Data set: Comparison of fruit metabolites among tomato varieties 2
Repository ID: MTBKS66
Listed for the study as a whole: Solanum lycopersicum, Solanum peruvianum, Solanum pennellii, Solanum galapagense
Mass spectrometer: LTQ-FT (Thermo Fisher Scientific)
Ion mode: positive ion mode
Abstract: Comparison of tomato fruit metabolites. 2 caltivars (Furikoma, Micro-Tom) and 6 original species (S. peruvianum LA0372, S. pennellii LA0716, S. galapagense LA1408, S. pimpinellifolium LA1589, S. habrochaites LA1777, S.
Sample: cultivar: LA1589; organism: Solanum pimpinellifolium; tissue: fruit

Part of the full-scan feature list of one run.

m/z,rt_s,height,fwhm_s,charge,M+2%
377.042,1043,3.8e4,26,-,-
239.212,1043,1.4e4,64,-,-
406.165,1047,4.6e4,13,-,-
236.184,1047,4.1e4,15,-,-
409.307,1047,2.4e4,8,-,-
236.114,1047,1.2e4,36,-,-
327.108,1049,8.2e4,9,-,-
344.134,1049,7.9e4,7,-,-
142.098,1049,5.8e4,17,-,-
487.208,1049,5.1e4,8,-,-
770.434,1049,3.4e4,10,-,-
719.187,1049,2.3e4,8,-,-
223.379,1049,1.3e4,12,-,-
435.124,1051,4.6e4,13,-,-
345.118,1051,2.0e4,8,-,-
695.830,1051,2.0e4,11,-,-
810.937,1051,7.7e3,11,-,-
377.104,1052,2.9e4,11,-,-
651.216,1054,7.2e4,7,-,-
579.229,1054,6.9e4,7,-,-
810.900,1058,1.4e4,16,-,-
457.150,1058,1.1e4,9,-,-
441.146,1060,5.0e4,9,-,-
143.118,1060,2.1e4,43,-,-
623.318,1062,8.9e4,10,-,-
534.280,1062,4.0e4,9,-,-
295.103,1062,2.6e4,12,-,-
609.301,1062,9.3e3,22,-,-
406.165,1064,5.5e4,14,-,-
1096.314,1065,5.9e4,5,-,-
792.854,1065,2.8e4,10,-,-
266.233,1065,2.6e4,17,-,-
142.098,1067,5.0e4,13,-,-
355.089,1067,2.1e4,12,-,-
430.230,1067,1.8e4,13,-,-
413.203,1068,8.5e4,12,-,-
757.316,1068,7.9e4,8,-,-
825.400,1068,6.8e4,8,-,-
699.216,1068,6.4e4,6,-,-
325.114,1068,2.9e4,12,-,-
413.197,1068,1.4e4,6,-,-
963.381,1070,5.7e4,12,-,-
407.156,1070,1.9e4,8,-,-
709.199,1071,6.8e4,8,-,-
379.039,1071,4.8e4,39,-,-
1063.295,1071,3.7e4,8,-,-
389.218,1071,2.8e4,6,-,-
987.466,1071,2.2e4,15,2,-
728.175,1071,2.0e4,9,-,-
245.186,1073,3.9e4,6,-,-
527.307,1073,3.6e4,6,-,-
1102.703,1073,2.2e4,36,-,-
1039.290,1074,6.0e4,6,-,-
442.165,1074,3.2e4,6,-,-
964.385,1074,3.0e4,12,-,-
381.036,1074,1.6e4,33,-,-
388.254,1076,3.3e4,6,-,-
266.233,1076,2.5e4,18,-,-
258.568,1076,1.2e4,12,-,-
642.150,1077,7.6e4,6,-,-
857.419,1077,4.5e4,6,-,-
311.113,1079,8.3e4,5,-,-
525.218,1080,8.2e4,9,-,-
759.235,1080,4.1e4,7,-,-
380.029,1080,1.8e4,38,-,-
810.398,1080,1.7e4,37,-,-
810.435,1080,6.2e3,8,-,-
206.081,1082,5.6e4,6,-,-
354.176,1082,2.2e4,9,-,-
525.291,1084,1.5e4,10,-,-
611.288,1084,1.5e4,38,-,-
239.212,1084,1.1e4,19,-,-
344.131,1086,2.3e4,12,-,-
294.264,1086,2.3e4,39,-,-
327.105,1086,1.8e4,13,-,-
818.414,1086,1.2e4,15,-,-
810.938,1086,9.7e3,19,-,-
207.159,1086,9.6e3,8,-,-
415.119,1088,4.9e4,8,-,-
631.247,1090,7.8e4,8,-,-
716.836,1090,6.4e4,6,-,-
521.130,1090,4.0e4,16,-,-
411.114,1090,2.9e4,13,-,-
717.337,1090,2.6e4,18,-,-
811.400,1090,9.1e3,25,-,-
377.042,1094,5.3e4,40,-,-
354.090,1094,3.0e4,5,-,-
239.212,1094,1.1e4,13,-,-
464.214,1095,8.7e4,7,-,-
447.182,1095,2.5e4,7,-,-
540.948,1095,2.0e4,26,-,-
249.206,1097,3.4e4,58,-,-
504.188,1097,2.0e4,11,-,-
309.998,1097,1.1e4,28,-,-
142.098,1099,6.7e4,15,-,-
457.157,1102,7.1e4,5,-,-
843.226,1102,6.0e4,7,-,-
411.115,1104,5.1e4,6,-,-
704.841,1104,5.1e4,12,-,-
327.109,1104,4.0e4,7,-,-
847.259,1104,3.6e4,9,-,-
171.077,1104,1.2e4,11,-,-
1249.628,1106,8.5e4,10,-,-
387.203,1106,7.9e4,6,-,-
619.213,1106,4.2e4,12,-,-
142.098,1108,8.8e4,15,-,-
295.104,1108,4.0e4,9,-,-
1228.547,1108,3.6e4,8,-,-
325.114,1111,7.8e4,13,-,-
464.215,1113,8.5e4,9,-,-
355.103,1115,9.0e4,9,-,-
355.104,1117,8.0e4,8,-,-
445.135,1117,7.0e4,14,-,-
236.184,1117,4.6e4,26,-,-
294.264,1119,2.0e4,18,-,-
483.281,1119,1.6e4,16,-,-
142.098,1121,6.1e4,8,-,-
379.039,1121,4.3e4,10,-,-
266.233,1121,2.7e4,30,-,-
810.899,1121,2.0e4,49,-,-
431.114,1121,2.0e4,8,-,-
380.028,1121,1.3e4,18,-,-
382.029,1121,1.2e4,18,-,-
236.114,1121,9.7e3,18,-,-
553.120,1123,3.6e4,8,-,-
376.046,1123,1.2e4,26,-,-
597.182,1125,7.8e4,14,1,-
142.098,1125,6.4e4,10,-,-
613.796,1125,2.2e4,8,-,-
469.355,1125,2.1e4,47,-,-
770.434,1125,2.0e4,10,-,-
207.159,1125,8.8e3,21,-,-
811.923,1127,2.2e4,49,-,-
381.036,1127,1.8e4,27,-,-
597.171,1127,9.6e3,14,-,-
609.270,1129,5.1e4,29,-,-
540.613,1129,3.7e4,29,3,-
409.244,1129,2.2e4,8,-,-
143.118,1129,1.2e4,27,-,-
1102.706,1131,2.1e4,37,-,-
327.108,1131,1.8e4,8,-,-
1118.727,1131,1.6e4,25,-,-
429.097,1131,1.5e4,10,-,-
810.436,1131,8.8e3,23,-,-
252.217,1131,8.8e3,14,-,-
540.938,1131,7.0e3,10,-,-
810.398,1133,2.1e4,46,-,-
294.264,1133,1.8e4,30,-,-
478.171,1135,3.3e4,8,-,-
382.029,1137,1.2e4,9,-,-
612.209,1139,1.1e4,17,-,-
595.169,1140,8.1e4,9,-,-
266.233,1140,2.8e4,39,-,-
376.043,1140,2.4e4,39,-,-
198.185,1140,1.7e4,45,-,-
377.038,1140,7.1e3,29,-,-
504.180,1142,3.1e4,7,-,-
652.410,1144,2.5e4,9,-,-
378.043,1146,9.5e3,39,-,-
845.240,1148,8.7e4,8,-,-
239.212,1148,1.5e4,30,-,-
1432.595,1150,8.5e4,8,1,-
499.204,1150,7.1e4,10,-,-
725.349,1150,5.0e4,11,-,-
643.808,1150,3.5e4,9,2,-
411.109,1150,2.3e4,11,-,-
814.442,1150,2.0e4,13,-,-
235.184,1150,9.1e3,26,-,-
504.180,1151,5.4e4,13,-,-
516.231,1151,2.9e4,8,-,-
381.036,1151,1.8e4,22,-,-
611.289,1151,1.7e4,26,-,-
454.130,1157,8.7e4,9,-,-
380.029,1157,1.6e4,33,-,-
376.046,1159,1.4e4,17,-,-
645.328,1160,4.0e4,19,-,-
325.114,1162,2.0e4,15,-,-
1280.634,1164,8.1e4,6,-,-
236.184,1164,5.1e4,30,-,-
815.449,1168,9.0e4,11,-,-
295.103,1168,8.8e4,15,-,-
554.772,1168,2.7e4,17,-,-
619.212,1170,7.7e4,19,-,-
569.789,1170,6.0e4,13,-,-
457.150,1170,4.9e4,15,-,-
249.207,1170,4.7e4,21,-,-
359.748,1172,9.3e4,9,-,-
976.525,1172,7.5e4,13,-,-
269.809,1172,7.2e4,9,-,-
104.165,1172,6.4e4,11,-,-
814.424,1174,7.9e4,9,-,-
814.493,1174,5.3e4,13,-,-
339.108,1183,6.4e4,9,-,-
976.901,1183,6.1e4,8,2,-
379.040,1183,5.7e4,41,-,-
534.776,1187,9.2e4,6,-,-
142.098,1187,7.0e4,11,-,-
376.043,1187,2.7e4,15,-,-
699.181,1190,9.2e4,8,-,-
610.215,1190,1.5e4,22,-,-
